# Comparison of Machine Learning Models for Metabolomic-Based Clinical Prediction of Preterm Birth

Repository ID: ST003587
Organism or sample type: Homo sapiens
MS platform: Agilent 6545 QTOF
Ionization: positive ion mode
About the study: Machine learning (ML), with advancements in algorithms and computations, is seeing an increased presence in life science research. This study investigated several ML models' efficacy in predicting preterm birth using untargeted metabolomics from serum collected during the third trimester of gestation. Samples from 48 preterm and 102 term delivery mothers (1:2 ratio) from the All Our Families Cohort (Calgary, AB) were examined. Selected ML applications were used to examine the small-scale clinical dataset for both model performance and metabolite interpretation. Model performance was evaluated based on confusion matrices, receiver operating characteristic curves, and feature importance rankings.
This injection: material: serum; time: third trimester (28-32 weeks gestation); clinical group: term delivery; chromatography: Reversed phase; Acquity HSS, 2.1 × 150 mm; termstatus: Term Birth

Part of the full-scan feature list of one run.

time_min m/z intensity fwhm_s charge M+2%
9.69 578.864 5.4e2 15 - -
9.70 575.885 7.2e2 14 2 -
9.71 200.201 1.1e3 3 - -
9.71 590.320 2.7e3 4 1 -
9.71 287.130 1.5e3 6 - -
9.71 289.631 1.2e3 5 - -
9.71 523.347 1.0e3 4 - -
9.71 280.649 1.0e3 6 - -
9.71 619.255 8.6e2 6 - -
9.71 550.302 6.0e2 4 2 -
9.72 287.633 2.1e3 5 2 -
9.72 627.298 1.5e3 5 - -
9.72 604.290 1.3e3 7 1 -
9.72 600.279 8.7e2 5 - -
9.72 610.308 2.6e3 4 1 -
9.72 801.986 1.7e3 3 2 -
9.72 558.293 1.2e3 4 1 33
9.72 798.978 7.0e2 3 2 -
9.73 547.296 1.0e3 4 2 -
9.73 548.298 8.4e2 4 2 -
9.73 271.657 5.2e2 6 - -
9.73 855.563 4.8e2 11 - -
9.73 288.633 2.7e3 5 2 -
9.73 546.795 7.5e2 4 - -
9.73 813.986 6.6e2 3 2 -
9.74 551.312 1.2e3 4 2 -
9.74 448.289 8.7e2 4 - -
9.74 300.633 5.0e2 6 - -
9.74 972.576 1.2e3 3 1 -
9.75 811.537 8.2e2 10 1 -
9.75 642.245 6.0e2 6 - -
9.76 326.377 1.3e3 4 - -
9.76 299.218 5.3e2 6 - -
9.77 291.647 3.1e3 5 2 -
9.77 140.068 1.4e3 8 - -
9.77 339.190 5.1e2 13 - -
9.78 414.786 1.2e3 12 - -
9.78 233.193 5.7e2 5 - -
9.78 219.196 2.2e3 4 - -
9.78 556.350 1.2e3 13 - -
